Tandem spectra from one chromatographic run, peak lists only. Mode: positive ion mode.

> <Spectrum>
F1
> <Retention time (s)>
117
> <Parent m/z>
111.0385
m/z (Th)   height [%]
78.001     7
79.016     5
87.004     85
88.022     48
96.008     100
97.009     5
97.028     36
99.013     15
105.012    20

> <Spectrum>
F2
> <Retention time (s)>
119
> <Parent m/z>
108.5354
m/z (Th)   height [%]
77.998     11
86.005     21
87.004     92
88.022     21
95.011     43
96.009     100
97.030     17
99.013     14
105.015    20

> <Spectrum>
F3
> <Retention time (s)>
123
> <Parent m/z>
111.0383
m/z (Th)   height [%]
77.996     10
87.004     100
87.926     6
88.001     12
88.022     62
88.107     7
88.930     6
88.952     8
96.010     57
97.006     5
97.028     34
99.947     19
100.032    9
105.015    12
107.012    9

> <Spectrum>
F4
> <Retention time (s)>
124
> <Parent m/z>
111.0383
m/z (Th)   height [%]
79.016     21
79.982     4
82.062     4
87.004     100
88.002     5
88.023     15
96.009     51
96.999     5
97.023     10
99.008     7
105.015    10

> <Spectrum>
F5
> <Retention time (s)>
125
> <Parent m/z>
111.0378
m/z (Th)   height [%]
77.998     7
87.004     92
88.022     78
89.022     9
90.949     6
91.026     6
96.007     100
97.027     34
97.990     5
99.011     7
105.015    31
107.012    9

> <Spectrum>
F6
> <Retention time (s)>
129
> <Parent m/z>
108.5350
m/z (Th)   height [%]
77.998     43
79.012     14
87.003     100
95.012     41
96.010     71
104.013    9

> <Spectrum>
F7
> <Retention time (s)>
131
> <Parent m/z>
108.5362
m/z (Th)   height [%]
77.998     18
87.004     100
89.962     19
96.009     90
99.012     9

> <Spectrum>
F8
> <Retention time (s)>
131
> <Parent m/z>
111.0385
m/z (Th)   height [%]
78.000     5
79.019     12
86.982     5
87.004     96
88.023     59
89.001     7
96.008     100
96.076     7
97.027     71
99.014     14
100.010    6
101.861    6
105.012    16
106.040    5
107.022    6
111.043    5

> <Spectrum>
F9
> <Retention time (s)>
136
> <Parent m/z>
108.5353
m/z (Th)   height [%]
77.998     11
86.004     23
87.004     100
89.960     12
90.957     16
92.909     15
95.011     11
96.008     56
96.125     13
97.014     16
105.011    15

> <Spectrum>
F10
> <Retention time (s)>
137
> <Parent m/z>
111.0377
m/z (Th)   height [%]
77.999     5
79.017     13
87.004     100
88.024     18
96.008     74
97.028     27
98.018     6
99.011     13
105.013    5

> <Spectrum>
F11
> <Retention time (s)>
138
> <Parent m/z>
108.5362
m/z (Th)   height [%]
77.996     18
87.003     96
95.011     18
96.009     100

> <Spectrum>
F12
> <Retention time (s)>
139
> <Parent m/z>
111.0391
m/z (Th)   height [%]
77.996     4
79.019     16
87.004     100
88.023     64
96.009     89
97.028     18
99.013     13
100.032    5
105.017    15
106.035    4

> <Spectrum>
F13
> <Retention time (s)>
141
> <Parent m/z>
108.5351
m/z (Th)   height [%]
86.008     14
87.004     100
87.120     6
90.948     7
95.008     7
96.008     84
99.948     5
100.110    7

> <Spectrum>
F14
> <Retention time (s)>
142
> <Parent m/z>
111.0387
m/z (Th)   height [%]
79.017     11
80.024     5
87.003     72
88.022     31
96.008     100
96.941     5
97.028     27
99.013     14
108.017    7
109.074    4
111.041    5

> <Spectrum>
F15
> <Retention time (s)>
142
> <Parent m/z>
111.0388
m/z (Th)   height [%]
82.064     9
87.004     100
87.098     8
88.023     86
96.009     86
96.069     5
97.028     17
99.003     6
105.013    13
109.036    6

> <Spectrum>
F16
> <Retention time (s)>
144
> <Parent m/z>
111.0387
m/z (Th)   height [%]
79.019     7
86.019     6
87.003     100
88.007     9
88.022     18
93.072     8
96.009     56
97.027     9
105.014    8
106.015    10
109.014    9
109.036    10

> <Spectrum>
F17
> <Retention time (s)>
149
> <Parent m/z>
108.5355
m/z (Th)   height [%]
79.016     12
86.006     22
87.003     100
90.901     8
90.952     18
96.009     92
97.030     19
99.010     10

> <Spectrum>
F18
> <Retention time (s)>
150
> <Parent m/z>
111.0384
m/z (Th)   height [%]
77.999     5
79.020     25
80.015     6
82.995     6
87.004     100
87.974     5
88.023     58
96.010     69
97.008     9
97.027     47
99.014     18
105.014    23

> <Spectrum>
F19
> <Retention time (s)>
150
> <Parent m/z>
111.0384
m/z (Th)   height [%]
77.999     14
79.017     12
87.003     84
88.021     63
91.948     13
96.009     100
97.030     14
111.038    8

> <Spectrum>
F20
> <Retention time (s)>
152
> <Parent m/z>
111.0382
m/z (Th)   height [%]
77.999     10
87.003     100
88.022     89
96.007     47
96.052     5
97.026     19
99.012     19
99.946     10
105.015    9

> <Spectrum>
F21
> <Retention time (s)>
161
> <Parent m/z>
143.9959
m/z (Th)   height [%]
79.016     48
87.975     10
88.023     100
97.028     44
109.030    17
118.063    8
120.023    11
122.017    27
126.074    15
127.026    16
143.997    8

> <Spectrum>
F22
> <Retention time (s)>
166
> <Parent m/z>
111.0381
m/z (Th)   height [%]
78.024     6
79.021     18
87.004     100
88.023     84
91.030     15
96.009     83
97.027     18
109.031    23

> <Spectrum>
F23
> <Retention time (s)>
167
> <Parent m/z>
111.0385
m/z (Th)   height [%]
78.001     17
79.017     23
86.983     5
87.003     95
87.096     9
87.122     8
88.023     25
95.970     8
96.009     100
97.030     11
99.013     10
99.947     9
100.031    13
105.012    13

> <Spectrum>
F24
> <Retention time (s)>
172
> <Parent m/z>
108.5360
m/z (Th)   height [%]
87.003     100
90.948     26
95.012     19
96.009     85
99.012     25
105.011    21

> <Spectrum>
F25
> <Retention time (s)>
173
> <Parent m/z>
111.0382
m/z (Th)   height [%]
79.015     33
87.004     100
88.024     17
90.007     18
96.010     52
99.012     26
100.031    16

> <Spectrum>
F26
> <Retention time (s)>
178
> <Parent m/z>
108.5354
m/z (Th)   height [%]
79.018     9
87.004     100
95.010     35
96.010     84
99.013     13
105.014    17

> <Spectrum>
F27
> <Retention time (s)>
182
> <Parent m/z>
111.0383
m/z (Th)   height [%]
77.999     10
79.019     13
87.003     100
88.024     47
96.008     32
97.028     64
98.983     6
105.011    14

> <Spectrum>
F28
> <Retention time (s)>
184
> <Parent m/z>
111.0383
m/z (Th)   height [%]
79.019     26
87.004     62
88.022     56
96.009     100
97.028     84
98.032     13
99.015     9
101.965    13
105.012    11
109.038    12

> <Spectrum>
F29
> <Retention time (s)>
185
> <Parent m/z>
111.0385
m/z (Th)   height [%]
79.014     11
87.004     100
87.037     5
87.887     7
88.024     55
96.008     60
97.027     47
99.012     7
100.013    6
105.009    5
109.014    5
109.035    5

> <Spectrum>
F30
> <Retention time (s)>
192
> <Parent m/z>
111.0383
m/z (Th)   height [%]
79.017     19
82.063     10
87.004     72
87.095     7
88.023     50
96.009     100
97.028     22
99.012     5
106.034    10

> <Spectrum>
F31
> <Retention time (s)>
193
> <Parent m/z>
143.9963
m/z (Th)   height [%]
79.018     57
81.014     16
84.959     63
86.062     11
86.993     7
87.089     5
88.022     100
97.029     38
100.033    11
102.023    9
109.911    5
117.997    7
119.040    9
120.043    11
122.009    6
135.007    8

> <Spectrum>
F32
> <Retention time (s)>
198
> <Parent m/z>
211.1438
m/z (Th)   height [%]
82.947     9
84.949     10
86.091     17
90.903     6
98.062     9
114.087    7
115.059    11
116.938    5
123.039    7
125.982    23
138.129    7
143.995    18
146.032    7
154.078    9
167.026    12
169.950    11
176.978    8
177.999    10
180.019    8
180.135    9
183.143    18
185.016    8
186.892    5
186.962    5
187.001    7
187.027    6
194.992    11
200.129    7
202.067    9
207.014    7
211.141    100

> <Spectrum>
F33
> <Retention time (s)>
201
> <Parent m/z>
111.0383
m/z (Th)   height [%]
74.976     5
79.014     8
87.003     30
88.022     26
96.009     100
97.026     13
99.011     26
111.040    9

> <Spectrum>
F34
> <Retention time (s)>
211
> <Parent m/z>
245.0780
m/z (Th)   height [%]
83.022     100
84.960     34
115.956    27
119.082    48
120.083    39
120.836    20
124.085    45
143.997    34
144.984    38
154.069    54
156.980    57
161.986    29
163.016    75
176.065    34
177.996    48
180.026    52
180.987    36
181.007    52
187.001    29
193.030    38
195.106    38
200.001    48
205.007    43
205.998    32
224.872    41
226.903    52
243.049    41

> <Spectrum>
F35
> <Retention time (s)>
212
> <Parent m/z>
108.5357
m/z (Th)   height [%]
86.007     24
86.114     12
87.003     100
89.903     9
95.006     8
96.008     91
96.124     9
98.013     16

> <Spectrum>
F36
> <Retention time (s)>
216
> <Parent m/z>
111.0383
m/z (Th)   height [%]
79.017     12
87.004     100
88.004     6
88.022     41
89.001     6
92.900     7
95.940     4
96.009     79
97.028     53
99.017     7
100.022    6
105.013    6
106.013    6
108.018    10
108.959    5

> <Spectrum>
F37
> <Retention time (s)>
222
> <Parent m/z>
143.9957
m/z (Th)   height [%]
79.017     46
84.960     11
88.023     100
97.028     41
99.026     7
100.030    15
111.040    11
120.040    4

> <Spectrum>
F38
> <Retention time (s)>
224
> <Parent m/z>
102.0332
m/z (Th)   height [%]
79.016     22
88.023     100
89.023     13
96.990     4
97.028     83

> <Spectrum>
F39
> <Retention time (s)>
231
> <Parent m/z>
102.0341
m/z (Th)   height [%]
79.017     44
88.023     100
97.027     61
102.033    15

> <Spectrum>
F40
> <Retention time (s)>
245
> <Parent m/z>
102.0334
m/z (Th)   height [%]
77.018     8
79.017     29
88.022     100
89.032     9
97.028     40
100.031    5

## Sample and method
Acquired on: maXis
Sample: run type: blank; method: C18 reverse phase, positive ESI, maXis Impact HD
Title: HMP cultures full set
Tags: bacteria, cultures, gut
